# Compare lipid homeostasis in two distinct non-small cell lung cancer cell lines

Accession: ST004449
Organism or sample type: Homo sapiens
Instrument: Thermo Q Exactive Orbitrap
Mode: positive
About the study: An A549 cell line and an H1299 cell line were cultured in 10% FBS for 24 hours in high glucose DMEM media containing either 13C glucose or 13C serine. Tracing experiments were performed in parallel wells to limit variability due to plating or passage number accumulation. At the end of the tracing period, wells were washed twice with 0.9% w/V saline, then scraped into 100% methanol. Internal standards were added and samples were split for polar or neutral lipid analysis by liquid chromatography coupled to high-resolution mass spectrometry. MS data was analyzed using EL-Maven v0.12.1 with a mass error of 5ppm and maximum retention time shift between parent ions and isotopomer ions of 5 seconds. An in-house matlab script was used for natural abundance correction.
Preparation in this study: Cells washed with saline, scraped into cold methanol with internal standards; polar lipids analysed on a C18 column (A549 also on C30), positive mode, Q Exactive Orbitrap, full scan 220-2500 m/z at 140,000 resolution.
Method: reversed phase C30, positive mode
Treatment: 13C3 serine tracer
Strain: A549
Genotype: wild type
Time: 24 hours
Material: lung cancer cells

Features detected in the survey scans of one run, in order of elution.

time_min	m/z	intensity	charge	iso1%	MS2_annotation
17.84	751.526	1.2e6	-	-
17.84	792.607	1.1e6	1	43
17.85	708.511	5.1e8	1	48
17.85	722.527	2.7e7	1	48
17.85	1325.901	6.5e6	1	83
17.85	751.553	1.2e6	1	53
17.85	495.266	1.1e6	1	35
17.86	663.454	5.3e8	1	45
17.86	694.496	3.7e7	1	47
17.86	1342.928	2.4e7	1	91
17.86	706.496	1.9e7	1	65
17.86	720.511	1.7e7	1	59
17.86	607.391	5.7e6	1	41
17.86	1347.883	2.5e6	1	125
17.86	734.528	2.0e6	1	53
17.86	1356.944	1.9e6	1	104
17.86	607.367	9.7e5	1	59
17.88	680.480	5.2e7	1	46
17.88	327.078	4.1e7	1	19
17.88	1370.959	2.1e7	1	94
17.88	383.140	7.3e6	1	20
17.88	685.436	6.3e6	-	-
17.88	746.570	3.7e6	-	-
17.88	251.047	3.7e6	1	15
17.88	750.521	2.8e6	-	-
17.88	439.203	2.2e6	-	-
17.88	233.036	1.3e6	-	-
17.88	742.495	1.2e6	1	63
17.88	551.329	1.1e6	-	-
17.89	738.550	1.8e6	-	-
17.91	725.608	9.8e5	-	-
17.92	857.482	3.3e6	-	-
17.92	747.573	2.0e6	1	36
17.95	830.523	8.9e6	1	49
17.95	772.585	1.1e6	1	44
17.96	731.685	4.9e7	1	25
18.00	730.682	9.5e7	-	-
18.00	744.698	6.9e6	1	53
18.00	856.540	1.6e6	1	52
18.02	480.308	1.9e6	1	23	LPE 18:1, C23H46NO7P [M+H]+
18.02	879.653	1.2e6	1	51
18.02	718.538	9.7e5	1	43
18.06	729.669	1.4e6	-	-
18.08	974.639	1.6e6	1	46
18.10	758.713	2.8e7	1	56
18.10	772.729	1.9e6	1	49
18.10	502.293	1.2e6	1	29
18.12	713.655	3.4e7	1	50	C46H85N2O3+
18.12	695.643	2.1e6	1	60
18.15	693.687	1.2e7	1	47	C44H89N2O3+
18.15	684.203	3.9e6	1	63
18.18	1028.933	1.0e8	1	72
18.18	1005.857	1.7e7	1	73
18.18	1042.949	5.6e6	1	67
18.18	1014.917	5.4e6	1	72
18.19	983.875	3.2e8	1	69
18.19	963.907	6.9e7	1	65
18.19	854.604	3.6e7	1	49
18.19	1027.914	2.0e6	-	-
18.19	384.326	1.9e6	1	31
18.19	1021.830	1.4e6	1	80
18.19	1056.965	1.2e6	1	83
18.19	965.866	1.1e6	1	90
18.20	1008.964	3.4e6	1	70
18.20	669.334	2.2e6	1	30
18.20	538.520	1.2e6	1	46
18.22	876.586	2.1e6	1	53
18.22	520.509	1.5e6	1	52	Cer 34:1;O2, C34H67NO3 [M+H-H2O]+
18.22	522.515	1.0e6	1	28
18.23	880.619	6.3e6	1	56
18.27	812.557	2.0e6	1	57
18.29	756.551	1.5e6	1	45
18.32	734.569	3.1e7	1	46
18.32	838.572	2.8e6	1	56
18.33	731.609	1.5e6	-	-
18.36	760.585	1.1e8	1	47	PC 34:1, C42H82NO8P [M+H]+
18.37	782.567	5.3e6	1	44	C42H82NNaO8P+
18.39	550.628	3.2e6	1	48
18.42	786.600	1.7e7	1	46	PC 36:2, C44H84NO8P [M+H]+
18.43	718.538	6.5e6	1	46	C39H77NO8P+
18.44	502.293	1.0e6	1	30
18.44	818.546	9.7e5	1	53
18.49	744.554	7.9e6	1	48
18.49	810.602	1.2e6	1	36
18.49	895.648	1.1e6	-	-
18.54	768.554	4.3e6	1	60
18.54	748.587	1.1e6	-	-
18.59	254.284	9.5e5	-	-
18.63	537.535	2.6e6	1	39
18.63	582.593	1.2e6	1	38
18.66	670.635	5.0e6	1	46
18.66	625.575	2.2e6	1	43
18.72	1011.906	5.1e6	1	70
18.72	1056.965	3.0e6	1	67
18.75	991.938	1.2e6	1	63
18.79	758.221	7.8e6	1	75
18.86	774.601	3.3e6	1	48
18.86	858.554	1.8e6	-	-
18.86	793.570	1.3e6	1	50
18.86	981.860	1.2e6	1	62
18.86	480.308	1.0e6	1	33
18.86	840.624	9.9e5	1	68
18.87	385.346	1.9e6	1	25
18.87	732.554	1.5e6	1	56
18.87	445.404	1.2e6	1	34
18.90	816.508	1.6e6	1	45
18.90	860.553	1.3e6	-	-
18.92	540.332	1.6e6	1	33
18.92	563.465	1.4e6	1	34
18.92	743.680	1.3e6	-	-
18.92	859.558	9.8e5	-	-
18.93	759.673	1.4e6	-	-
18.95	741.687	1.8e6	-	-
18.97	786.745	1.8e6	1	64
18.99	720.590	2.2e6	-	-	PC O-32:0, C40H82NO7P [M+H]+
18.99	729.669	1.2e6	-	-
19.05	746.607	3.0e6	1	46
19.06	721.593	1.2e6	-	-
19.10	882.635	5.2e6	1	57
19.10	840.588	3.6e6	1	48
19.15	723.601	8.7e6	-	-
19.16	697.366	3.9e6	1	34
19.22	686.655	3.4e7	1	49
19.22	641.598	2.2e7	1	45	C42H77N2O2+
19.22	621.629	9.9e6	1	43	C40H81N2O2+
19.22	658.625	7.6e6	1	46
19.22	700.672	2.5e6	-	-
19.22	672.640	2.2e6	1	40
19.22	666.687	1.6e6	1	45
19.22	480.308	1.4e6	1	32
19.22	736.505	1.3e6	1	38
19.22	698.654	1.2e6	1	47
19.22	772.585	9.4e5	1	47
19.23	720.554	9.7e5	1	34
19.25	367.336	2.4e6	1	32
19.25	403.312	1.9e6	1	28
19.26	762.600	9.4e6	1	43	PC 34:0, C42H84NO8P [M+H]+
19.26	814.632	1.4e6	1	47
19.28	746.570	1.4e7	1	49
19.28	768.551	1.3e6	1	56
19.32	788.616	1.8e7	1	49	C44H87NO8P+
19.32	832.241	3.6e6	1	79
19.33	810.598	1.3e6	1	45
19.33	755.702	1.1e6	1	69
19.33	800.760	9.5e5	1	70
19.37	712.671	6.5e6	1	35
19.39	647.645	2.2e6	1	41	C42H83N2O2+
19.39	684.640	1.4e6	-	-
19.49	726.712	1.3e6	-	-
19.52	565.567	9.1e6	1	37
19.52	610.625	4.8e6	1	37
19.52	706.574	1.9e6	1	39
19.52	734.607	1.6e6	1	44
19.52	711.530	1.0e6	1	40
19.62	811.669	1.0e6	1	61
19.62	909.707	1.0e6	1	50
19.66	939.849	7.6e6	1	67
19.66	985.914	2.2e6	1	51
19.68	919.880	2.1e6	1	62
19.68	578.551	1.3e6	1	39
19.70	769.718	1.8e6	1	60
19.70	814.776	1.8e6	1	64
19.72	906.260	1.3e6	1	77
19.75	640.587	1.2e6	-	-
19.75	612.556	1.1e6	1	41
19.76	617.511	1.0e6	1	39
19.83	774.708	2.8e6	-	-
19.83	895.648	1.6e6	1	68
19.83	729.670	1.4e6	-	-
19.83	725.608	1.4e6	-	-
19.83	879.653	1.2e6	1	68
19.83	697.645	1.1e6	-	-
19.92	863.658	1.4e6	1	48
19.93	714.687	1.3e8	1	51
19.93	649.661	4.6e7	1	43
19.93	686.655	3.8e7	1	48
19.93	728.702	9.8e6	1	50
19.93	700.672	8.5e6	1	53
19.93	694.718	6.8e6	1	50	C44H92N3O2+
19.93	726.685	3.9e6	1	67
19.93	1338.252	9.7e5	1	90
19.95	669.629	9.1e7	1	49
19.95	712.671	4.7e6	1	34
19.95	814.688	2.4e6	-	-
19.95	386.341	1.3e6	1	26
19.95	691.611	1.2e6	1	54
19.96	742.718	3.5e6	1	50
19.98	815.691	3.1e6	1	51
19.99	813.684	3.8e6	-	-	SM 42:2;O2, C47H93N2O6P [M+H]+
19.99	725.396	2.8e6	1	45
19.99	730.352	1.1e6	1	40
20.07	939.849	1.2e7	1	67
20.07	984.910	4.1e6	1	93
20.07	919.880	2.3e6	1	66
20.15	965.866	4.3e6	1	79
20.15	1010.923	3.2e6	1	83
20.15	787.669	2.8e6	1	53
20.15	879.653	1.3e6	-	-
20.15	945.897	1.3e6	1	52
20.15	896.652	1.1e6	-	-
20.16	698.627	1.4e6	1	59
20.16	635.561	1.2e6	1	30
20.18	992.970	1.8e6	1	80
20.18	971.894	9.9e5	1	26
20.23	967.880	7.4e7	1	67
20.23	1012.938	4.6e7	1	73
20.23	947.912	1.9e7	1	68
20.23	1026.955	3.6e6	1	68
20.23	998.923	2.6e6	1	72
20.23	989.862	1.7e6	1	75
20.23	744.661	1.5e6	-	-
20.23	1040.970	1.0e6	1	75
20.25	728.703	2.9e6	1	57
20.32	593.598	5.2e6	1	45
20.32	638.656	2.7e6	1	45
20.33	702.650	8.9e6	1	55
20.33	716.666	6.6e6	-	-
20.33	985.879	6.1e6	-	-
20.33	367.336	5.6e6	1	26
20.33	745.658	5.2e6	-	-
20.33	732.661	4.0e6	1	53
20.33	964.910	3.8e6	1	36
20.33	774.708	3.0e6	1	60
20.33	965.865	2.7e6	1	67
20.33	759.673	2.4e6	-	-
20.33	427.393	2.4e6	1	29
20.33	403.313	2.2e6	1	31
20.33	707.606	2.2e6	-	-
20.33	940.852	1.8e6	-	-
20.33	743.681	1.6e6	-	-
20.33	1010.923	1.5e6	1	98
20.33	725.608	1.4e6	-	-
20.33	725.688	1.2e6	-	-
20.33	739.704	1.1e6	1	63
20.33	789.682	1.1e6	1	55
20.33	664.644	1.0e6	-	-
20.33	709.515	9.3e5	1	37
20.36	1054.298	1.2e6	1	92
20.43	579.535	1.0e6	-	-
20.47	1266.132	2.5e7	1	84
20.47	810.682	2.6e6	1	67	HexCer 42:2;O2, C48H91NO8 [M+H]+
20.47	828.692	2.6e6	1	60	C48H94NO9+
20.47	813.686	2.6e6	-	-
20.47	850.674	1.7e6	1	65
20.47	642.603	1.2e6	-	-
20.47	614.572	1.1e6	1	30
20.49	1311.190	1.1e7	1	93
20.49	1246.163	4.6e6	1	85
20.49	815.691	1.4e6	-	-
20.49	1288.113	1.4e6	1	93
20.52	1325.204	1.0e6	1	86
20.53	650.636	2.3e6	1	43
20.53	648.628	1.8e6	1	66
20.53	632.625	1.8e6	1	50
20.53	814.688	1.5e6	-	-
20.53	631.622	9.4e5	-	-
20.59	742.718	1.1e7	1	54
20.59	697.662	7.2e6	1	54
20.59	677.692	3.6e6	1	43	C44H89N2O2+
20.63	1129.318	2.1e6	1	83
20.63	1128.317	1.7e6	-	-
20.65	967.880	1.2e8	1	68
20.65	1012.938	5.8e7	1	72
20.65	947.912	2.3e7	1	67
20.65	1026.954	4.4e6	1	63
20.65	989.862	4.4e6	1	76
20.65	814.705	4.2e6	1	43
20.65	998.923	2.7e6	1	79
20.65	812.698	2.6e6	1	65
20.65	992.970	2.1e6	1	62
20.65	1011.918	1.6e6	-	-
20.65	796.692	1.6e6	1	40
20.65	836.686	1.3e6	1	74
20.65	834.679	1.2e6	1	64
20.65	794.687	1.0e6	1	68
20.70	724.605	4.5e6	-	-
20.70	995.912	4.0e6	1	75
20.70	1040.970	2.9e6	1	76
20.70	753.428	2.6e6	1	37
20.70	708.511	1.7e6	-	-
20.79	648.628	1.1e6	1	46
20.79	624.627	9.4e5	1	50
20.86	815.700	6.1e6	1	57	SM 42:1;O2, C47H95N2O6P [M+H]+
20.86	1202.336	3.9e6	1	112
20.86	895.648	2.1e6	1	55
20.86	879.653	1.4e6	1	62
20.86	1042.945	9.5e5	-	-
20.86	1230.367	9.4e5	1	110
20.91	818.710	1.8e6	-	-
20.96	668.646	1.2e6	-	-
20.96	648.628	1.2e6	-	-
20.98	650.636	1.9e6	1	51
21.06	607.566	4.3e6	1	41
21.06	1276.355	3.8e6	1	107
21.06	642.603	2.0e6	1	32	DG 36:0, C39H76O5 [M+NH4]+
21.06	671.638	1.5e6	-	-
21.08	647.559	2.3e6	1	39
21.12	516.478	1.2e6	1	42
21.18	995.912	5.4e6	1	74
21.18	1040.970	3.5e6	1	72
21.18	975.944	1.2e6	1	78
21.19	725.690	1.3e6	-	-
21.28	1379.405	9.6e5	1	131
21.29	652.651	1.6e7	1	39
21.29	634.641	1.2e7	1	45
21.29	650.644	8.2e6	-	-
21.29	651.648	6.7e6	-	-
21.29	632.634	5.9e6	-	-
21.29	633.638	4.8e6	-	-
21.29	1350.374	3.9e6	1	132
21.29	674.634	2.3e6	1	43
21.29	672.627	1.0e6	-	-
21.36	781.460	1.6e6	1	42
21.48	1424.392	2.5e6	1	140
21.49	654.667	1.1e6	1	38
21.64	895.648	1.6e6	-	-
21.64	879.653	1.5e6	-	-
21.68	1498.411	2.0e6	1	140
21.68	654.640	1.1e6	1	51
21.88	1572.430	1.4e6	1	150
21.90	662.672	1.0e6	1	38
21.93	680.683	1.1e6	-	-
21.94	923.854	2.2e6	1	58
21.94	968.917	1.0e6	1	90
21.97	1250.137	3.8e6	1	89
21.97	1295.196	1.8e6	1	93
22.06	1548.388	1.8e6	1	113
22.07	1646.449	1.1e6	1	144
22.11	1222.106	1.1e6	1	79
22.26	1720.469	1.0e6	1	130
22.31	746.677	9.8e7	1	51
22.31	1250.137	4.8e6	1	94
22.31	759.673	3.2e6	-	-
22.31	1295.195	2.6e6	1	88
22.31	895.648	2.4e6	1	46
22.31	733.664	2.2e6	-	-
22.31	684.661	2.0e6	-	-
22.31	663.640	1.7e6	-	-
22.31	739.704	1.5e6	-	-
22.31	710.713	1.5e6	-	-
22.31	726.712	1.5e6	1	57
22.31	725.688	1.4e6	-	-
22.31	762.701	1.3e6	1	14
22.31	969.884	1.3e6	-	-
22.31	875.680	1.2e6	1	58
22.31	1230.168	1.1e6	1	70
22.39	700.607	1.6e6	-	-
22.44	951.885	1.3e7	1	71
22.44	996.944	1.1e7	1	73
22.44	931.917	4.7e6	1	63
22.44	407.283	1.4e6	-	-
22.44	986.884	1.4e6	-	-
22.44	709.681	1.2e6	-	-
22.44	1010.961	1.1e6	1	83
22.46	968.915	5.0e6	1	77
22.50	894.755	1.4e6	1	72
22.50	868.739	1.1e6	1	73
22.50	922.785	9.4e5	1	76
22.53	763.674	9.7e5	-	-
22.61	1250.137	5.7e6	1	87
22.61	1295.195	2.6e6	1	91
22.61	1230.168	1.0e6	1	84
22.67	464.373	3.6e6	1	31
22.67	1042.820	1.2e6	1	81
22.69	1016.805	1.7e6	1	72
22.69	1044.833	1.2e6	1	64
22.86	823.758	9.9e5	1	37
22.87	794.723	2.4e6	1	51
22.87	820.739	2.2e6	-	-	C51H98NO6+
22.87	1016.805	2.1e6	1	91
22.87	1044.835	1.4e6	1	65
22.87	768.708	1.4e6	1	52
22.87	796.739	1.1e6	1	51
22.89	848.770	1.2e6	-	-
22.93	822.753	1.9e6	-	-
22.93	1018.816	1.5e6	1	63
22.93	821.742	1.2e6	-	-
22.93	990.789	1.0e6	1	76
22.94	846.755	9.4e5	1	76
23.04	970.818	2.1e6	1	61
23.06	948.802	2.2e6	1	68
23.06	976.833	9.7e5	1	59
23.06	996.835	9.6e5	-	-
23.07	942.789	3.7e6	1	67
23.09	916.774	2.5e6	1	58
23.10	922.787	6.6e6	1	71
23.10	950.817	3.6e6	1	66
23.10	968.807	1.9e6	1	63
23.13	896.771	4.9e6	1	65	TG 54:6, C57H98O6 [M+NH4]+
23.13	728.664	4.4e6	-	-
23.13	700.630	2.6e6	-	-
23.21	1092.861	9.4e5	1	57
23.24	1064.839	1.2e6	1	68
23.37	898.786	2.1e6	1	62
23.37	925.806	1.7e6	1	85
23.37	872.771	1.2e6	1	67
23.46	829.799	1.1e6	1	55
23.50	822.755	1.5e7	1	58	TG 48:1, C51H96O6 [M+NH4]+
23.50	848.770	1.0e7	1	60	TG 50:2, C53H98O6 [M+NH4]+
23.50	850.785	8.6e6	1	53
